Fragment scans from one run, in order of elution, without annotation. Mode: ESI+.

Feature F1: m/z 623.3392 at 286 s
STRONG, over 20%: 455.1278, 510.1884, 511.1913, 566.2508, 567.2542 | WEAK, up to 20%: 215.1428, 216.1462, 223.0510, 224.0549, 225.0565, 271.2056, 272.2088, 273.2119, 279.1140, 280.1176, 281.1203, 335.1779, 336.1803, 337.1839, 398.0642, 399.0665, 434.1565, 435.1588, 453.1220, 454.1251, 509.1839, 565.2464, 594.4490, 621.3243

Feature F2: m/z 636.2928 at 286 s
STRONG, over 20%: 511.1923, 623.3165 | WEAK, up to 20%: 216.1458, 223.0520, 224.0545, 225.0575, 241.0644, 242.0639, 271.2046, 272.2089, 273.2087, 279.1142, 280.1198, 281.1206, 298.1249, 299.1325, 322.0360, 335.1777, 336.1817, 337.1870, 379.0884, 398.0625, 399.0630, 434.1566, 435.1608, 453.1233, 454.1225, 455.1274, 509.1811, 510.1878, 566.2506, 567.2551, 571.2391, 594.4506, 621.3137, 622.3107

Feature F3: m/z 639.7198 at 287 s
STRONG, over 20%: 509.1849, 510.1877, 566.2501, 622.3115, 623.3202 | WEAK, up to 20%: 215.1430, 216.1461, 223.0519, 224.0548, 241.0619, 242.1985, 271.2061, 272.2095, 279.1148, 280.1183, 297.1251, 335.1775, 336.1811, 397.0599, 398.0636, 433.1535, 434.1568, 453.1227, 454.1265, 455.1293, 511.1886, 565.2482, 567.2541, 620.3250, 621.3110, 623.7449, 623.7774, 623.9445, 624.1368, 624.3292, 624.5369

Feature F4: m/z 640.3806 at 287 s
STRONG, over 20%: 511.1917, 567.2543, 623.3147 | WEAK, up to 20%: 223.0515, 224.0548, 271.2055, 272.2088, 273.2123, 279.1143, 280.1179, 281.1206, 335.1767, 336.1804, 337.1830, 453.1217, 454.1256, 455.1284, 509.1839, 510.1887, 566.2511, 621.3181, 622.3129

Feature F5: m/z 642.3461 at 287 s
STRONG, over 20%: 455.1275, 510.1868, 511.1895, 567.2529, 623.3147, 625.3216 | WEAK, up to 20%: 223.0512, 224.0547, 225.0570, 241.0619, 271.2047, 272.2090, 273.2097, 279.1127, 280.1168, 281.1206, 335.1795, 336.1793, 337.1808, 398.0617, 399.0644, 434.1586, 435.1581, 453.1202, 454.1253, 456.1305, 457.1312, 509.1849, 512.1926, 513.1956, 566.2512, 568.2556, 569.2576, 622.3162, 624.3170, 642.3489

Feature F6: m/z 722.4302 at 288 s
STRONG, over 20%: 621.3104, 722.4285 | WEAK, up to 20%: 60.0827, 101.1069, 102.1285, 335.1767, 433.1550, 453.1247, 509.1862, 565.2477, 625.3223, 644.2940, 645.2983, 720.1169

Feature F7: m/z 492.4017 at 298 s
STRONG, over 20%: 102.1284, 403.3576, 445.3717, 458.4242, 463.3801, 480.4055, 492.4059 | WEAK, up to 20%: 101.1054, 137.0584, 167.0712, 179.0739, 195.1176, 207.1347, 251.0454, 291.2294, 307.1090, 319.2408, 319.3398, 325.3075, 325.3211, 333.2687, 337.3440, 347.2628, 363.1675, 385.3450, 399.3637, 402.3341, 402.3505, 409.3479, 417.3722, 419.2275, 419.2526, 427.3625, 475.2936, 478.3896, 478.4489

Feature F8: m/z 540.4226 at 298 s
STRONG, over 20%: 375.3286, 391.3573, 407.3507, 435.3465, 495.3714, 512.3992, 540.4252 | WEAK, up to 20%: 141.0528, 165.0929, 177.1166, 191.1087, 327.1999, 335.3311, 363.3362, 373.3525, 379.3522, 381.3233, 389.3423, 399.2986, 399.3341, 417.3409, 417.3692, 419.3542, 421.3666, 431.3584, 433.0213, 445.3734, 449.3638, 463.3822, 475.3043, 477.3612, 480.4004, 505.3776, 512.3493, 512.4260, 512.4924

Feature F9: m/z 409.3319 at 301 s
STRONG, over 20%: 149.0232, 150.0266, 383.3313, 392.2882, 409.3311 | WEAK, up to 20%: 57.0724, 71.0865, 113.1328, 121.0299, 122.0321, 151.0750, 163.0755, 165.0900, 167.0331, 168.0367, 177.0898, 179.1062, 191.0720, 191.1068, 219.1367, 223.1343, 233.1511, 251.1649, 261.1845, 262.1515, 265.1805, 279.1583, 279.1968, 280.1648, 293.2102, 307.2214, 326.1410, 335.2593, 338.3426, 383.1918, 391.3194

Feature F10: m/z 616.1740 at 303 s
STRONG, over 20%: 184.0725, 608.4655, 616.1768 | WEAK, up to 20%: 353.2455, 383.3268, 413.2622, 498.1433, 498.1602, 553.4161, 557.1662, 557.3594, 573.4746, 590.4525, 591.4796, 591.5111, 608.6029

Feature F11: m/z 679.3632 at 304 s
STRONG, over 20%: 679.3634 | WEAK, up to 20%: 59.0620, 219.1714, 498.1548, 557.1643, 608.4641, 616.1776, 616.3970, 616.4357, 616.4625, 619.1887, 676.2389

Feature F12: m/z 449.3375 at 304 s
STRONG, over 20%: 59.0625, 352.3562, 449.3387 | WEAK, up to 20%: 58.8915, 149.0219, 195.0105, 195.0190, 195.0544, 219.0600, 279.0897, 335.3639, 352.2485, 352.3814

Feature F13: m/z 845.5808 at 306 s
STRONG, over 20%: 717.5534, 758.5703, 845.5792 | WEAK, up to 20%: 179.1058, 184.0728, 219.1732, 413.2635, 455.3101, 470.2234, 526.2921, 688.4023, 698.5214, 756.1629, 756.2075, 763.9761, 785.4736

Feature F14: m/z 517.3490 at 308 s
STRONG, over 20%: 517.3503 | WEAK, up to 20%: 235.1633, 280.1205, 283.1831, 325.3117, 327.2010, 335.3305, 357.3061, 373.3410, 373.3569, 375.3290, 379.3618, 389.3419, 391.3661, 399.3123, 407.3530, 409.3414, 417.3322, 421.3615, 421.3789, 428.3813, 428.3980, 428.4236, 429.3356, 435.3495, 435.3746, 436.3297, 441.4019, 445.3545, 445.3768, 449.3574, 458.4200, 478.3948, 495.3673, 512.3427, 512.4076

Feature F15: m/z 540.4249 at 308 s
STRONG, over 20%: 517.3508 | WEAK, up to 20%: 335.3303, 357.3327, 391.3484, 407.3474, 407.3735, 417.3402, 429.3365, 435.3471, 449.3651, 458.4192, 477.3839, 478.3752, 478.3997, 495.3647, 512.3867, 512.4212, 540.4287

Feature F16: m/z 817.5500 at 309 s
STRONG, over 20%: 184.0732, 675.5436, 688.3983, 774.5121, 774.5610, 817.5565 | WEAK, up to 20%: 147.0831, 163.1120, 219.1747, 364.1927, 470.2291, 474.4686, 526.2932, 540.4357, 576.2694, 614.3331, 616.1768, 632.3347, 657.5259, 675.4146, 688.4409, 715.4235, 731.4962, 744.4648, 757.5591, 775.5966, 799.5750, 800.5033, 800.5349

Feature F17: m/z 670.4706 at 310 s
STRONG, over 20%: 119.0863, 363.1680, 385.2953, 475.3009, 501.3519, 519.3647, 653.4480, 670.4745 | WEAK, up to 20%: 117.0680, 133.0978, 135.0806, 147.0658, 147.1155, 239.2344, 251.0448, 269.1539, 307.1074, 367.2851, 419.1690, 419.1950, 419.2317, 419.3178, 419.3467, 419.3549, 492.3205, 492.3410, 492.3849, 492.4106, 493.4086, 519.3940, 625.4285, 635.4395, 653.2877, 653.3900, 653.4981

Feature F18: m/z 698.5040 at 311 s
STRONG, over 20%: 514.4587, 515.4625, 638.4510, 639.4547 | WEAK, up to 20%: 119.0858, 146.9818, 385.2950, 474.4667, 492.4771, 519.3666, 594.1597, 652.3973, 653.4412, 653.4703, 656.1683, 670.4619, 695.2893, 696.2844, 696.3109

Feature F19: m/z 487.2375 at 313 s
STRONG, over 20%: 417.1566, 487.2381 | WEAK, up to 20%: 57.0739, 97.0755, 117.0160, 147.0190, 147.1167, 159.0184, 165.0302, 165.0949, 210.9900, 229.0008, 271.2002, 279.1103, 289.0604, 305.0356, 314.9990, 330.2244, 335.1820, 353.3636, 361.0970, 417.2095, 417.3047, 417.3306, 417.3732, 427.3458, 445.3744

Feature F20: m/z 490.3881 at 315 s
STRONG, over 20%: 100.1119, 149.0210, 219.0573, 237.0676, 279.0928, 299.2222, 327.2562, 361.3028, 362.1000, 417.1644, 418.1612, 488.3583, 488.3963, 490.3890 | WEAK, up to 20%: 83.0860, 165.0311, 165.0919, 195.0169, 195.0563, 237.0999, 279.1079, 326.2154, 355.2839, 446.3810

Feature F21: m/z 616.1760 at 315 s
STRONG, over 20%: 599.5043, 616.1779 | WEAK, up to 20%: 203.1816, 209.0851, 313.2738, 327.2470, 327.2805, 488.3360, 488.3884, 490.3169, 490.3870, 490.4216, 497.1346, 498.1437, 557.1638, 571.3585, 599.4283, 599.5452

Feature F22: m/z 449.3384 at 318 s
STRONG, over 20%: 59.0627, 413.2641 | WEAK, up to 20%: 58.8901, 149.0223, 167.0319, 189.0198, 191.0701, 209.0762, 301.1409, 352.3699, 391.2807, 413.3290, 413.3821, 449.3370

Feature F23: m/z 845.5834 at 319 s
STRONG, over 20%: 822.5014, 845.5777 | WEAK, up to 20%: 184.0728, 217.1570, 219.1735, 346.1770, 368.1602, 564.3434, 586.3260, 604.3340, 632.3334, 639.4452, 639.4866, 688.4005, 723.5363, 744.4618, 763.4792, 763.5010, 782.5104, 785.5511, 804.5510, 817.5436

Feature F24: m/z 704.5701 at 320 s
STRONG, over 20%: 184.0729, 704.5694 | WEAK, up to 20%: 124.9990, 131.0471, 131.0855, 144.0557, 145.0667, 159.0205, 159.0803, 185.0758, 186.0775, 187.0804, 215.0834, 219.1749, 253.1243, 275.1400, 523.2616, 523.3611, 686.5650, 701.5594, 701.5713, 702.3129

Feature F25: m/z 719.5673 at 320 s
STRONG, over 20%: 184.0730, 524.5002, 648.4915, 704.5704, 707.5664, 719.5656 | WEAK, up to 20%: 185.0794, 186.0789, 219.1719, 280.2696, 283.2820, 494.5045, 523.2592, 614.1765, 647.4710, 703.5599, 704.5225, 705.3221, 707.4127

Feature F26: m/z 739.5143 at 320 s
STRONG, over 20%: 728.5221, 739.5115 | WEAK, up to 20%: 162.9574, 184.0741, 300.1334, 518.4987, 523.2513, 524.4911, 545.4686, 556.4546, 556.4891, 648.4982, 669.4661, 680.4427, 703.5665, 704.5635, 707.5700, 719.4532, 719.5701, 728.5922, 737.1657

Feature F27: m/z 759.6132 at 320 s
STRONG, over 20%: 184.0730, 680.4448, 701.5601, 728.5208, 739.5128 | WEAK, up to 20%: 162.9547, 185.0770, 413.2716, 503.2997, 523.2675, 541.4803, 556.4551, 618.4750, 648.4901, 669.4838, 704.5691, 704.5889, 707.5653, 719.5688, 728.5718, 739.4419

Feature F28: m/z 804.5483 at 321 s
STRONG, over 20%: 184.0735, 772.5493, 799.5286, 804.5433 | WEAK, up to 20%: 185.0759, 217.1574, 219.1769, 391.2816, 392.2900, 413.2661, 414.2698, 444.2183, 462.2299, 503.2922, 616.4672, 621.4951, 680.4415, 701.5139, 701.5618, 719.5686, 723.5407, 724.5316, 728.5157, 739.5170, 740.4471, 745.4791, 754.5505, 759.5637, 781.5588, 786.5726, 786.6050, 787.5141, 796.9537, 797.0056, 799.6409, 801.9651

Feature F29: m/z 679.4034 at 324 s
STRONG, over 20%: 340.3571, 621.3461, 679.3952 | WEAK, up to 20%: 59.0626, 184.0727, 415.1780, 509.1894, 619.1824, 649.3445, 666.3856

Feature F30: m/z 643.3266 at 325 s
STRONG, over 20%: 366.3715, 643.3276 | WEAK, up to 20%: 119.0878, 149.0235, 149.0968, 165.0893, 166.1017, 167.0319, 206.1273, 289.1831, 296.2921, 307.1847, 307.1953, 331.3378, 340.3570, 349.3468, 430.3787, 430.3933, 447.2537, 447.3326, 447.3543, 447.4090

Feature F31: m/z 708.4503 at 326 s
STRONG, over 20%: 184.0734, 701.5591 | WEAK, up to 20%: 88.1119, 124.9998, 621.3524, 649.4804, 653.4379, 683.5433, 708.4527

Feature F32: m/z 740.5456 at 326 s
STRONG, over 20%: 711.4951, 740.5428 | WEAK, up to 20%: 88.1119, 119.0862, 184.0714, 313.2732, 350.3421, 372.3794, 528.4809, 557.5090, 621.3416, 652.4611, 653.4460, 681.4419, 681.5046, 701.5560, 708.4153, 708.4498, 708.5757, 723.5219, 738.4382, 738.4902, 738.5351, 738.5558, 738.5807, 738.6250

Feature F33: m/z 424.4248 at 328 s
STRONG, over 20%: 413.2672 | WEAK, up to 20%: 59.0621, 89.0627, 171.0087, 301.1419, 368.3937, 388.3517, 407.3392, 411.3603, 411.4300, 424.4251

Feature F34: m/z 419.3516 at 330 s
STRONG, over 20%: 149.0223, 195.0204, 219.0558, 279.0926, 419.3474 | WEAK, up to 20%: 125.0992, 153.0527, 173.0517, 176.0215, 177.0172, 177.0406, 183.0370, 195.0567, 205.0860, 219.0854, 237.0651, 237.1064, 251.0827, 275.1592, 279.1628, 279.2671

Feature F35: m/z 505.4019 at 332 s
STRONG, over 20%: 59.0625, 429.3722, 447.3465, 492.4045, 492.4373 | WEAK, up to 20%: 149.0235, 165.0913, 177.1280, 205.1224, 209.0789, 219.1345, 251.0488, 289.1841, 292.0798, 307.1073, 317.2462, 363.1738, 363.1895, 419.2323, 419.3544, 433.3612, 433.3833, 475.2981, 478.3964, 479.3754, 479.3938, 489.3780, 489.4049, 492.4666, 505.3967

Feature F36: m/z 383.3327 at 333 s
STRONG, over 20%: 352.3581, 366.3730, 383.3320 | WEAK, up to 20%: 57.0720, 81.0752, 93.0699, 145.1020, 147.1176, 163.1490, 165.1648, 173.1326, 177.9427, 191.1870, 199.1682, 213.1653, 303.2689, 331.3326, 349.3410, 351.2415, 352.2951

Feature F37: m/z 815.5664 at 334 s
STRONG, over 20%: 776.5214, 800.5213 | WEAK, up to 20%: 184.0735, 219.1743, 233.1898, 359.0277, 571.4746, 593.4541, 595.4808, 617.4530, 693.4473, 704.5184, 717.4409, 717.4738, 741.4508, 752.5248, 755.5013, 757.5475, 776.2294, 798.5646, 800.5754, 804.5411, 804.5630, 815.5624

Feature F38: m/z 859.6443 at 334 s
STRONG, over 20%: 413.2667, 776.5185, 778.5400, 800.5114, 836.6074, 859.6326 | WEAK, up to 20%: 165.0902, 184.0728, 233.1874, 313.2763, 339.2951, 429.3754, 469.3301, 469.3650, 593.4529, 617.4478, 625.5233, 651.5330, 741.4420, 757.5355, 776.5733, 777.5274, 780.5753, 797.5883, 798.5113, 800.5662, 801.6151, 815.5592, 815.5884, 815.6459, 815.7426, 835.5775, 836.4741, 836.5162, 836.6690, 842.5046

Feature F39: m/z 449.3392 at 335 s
STRONG, over 20%: 59.0624 | WEAK, up to 20%: 57.0717, 86.1133, 149.0235, 150.0266, 205.0882

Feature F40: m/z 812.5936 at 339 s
STRONG, over 20%: 219.1747, 754.5386, 812.5993 | WEAK, up to 20%: 184.0728, 203.1431, 784.5317, 801.5582, 804.5490

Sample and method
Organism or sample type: Mus musculus
Preparation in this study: Plasma from 10-month-old offspring analysed by untargeted QTOF LC-MS; pooled plasma, experiment pool and lipid standard runs included.
Time: 10 months
Material: plasma
Treatment: maternal Western diet plus BPA
Study: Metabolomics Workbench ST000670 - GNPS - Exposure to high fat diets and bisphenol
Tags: Metabolomics Workbench, ST000670, MS analysis
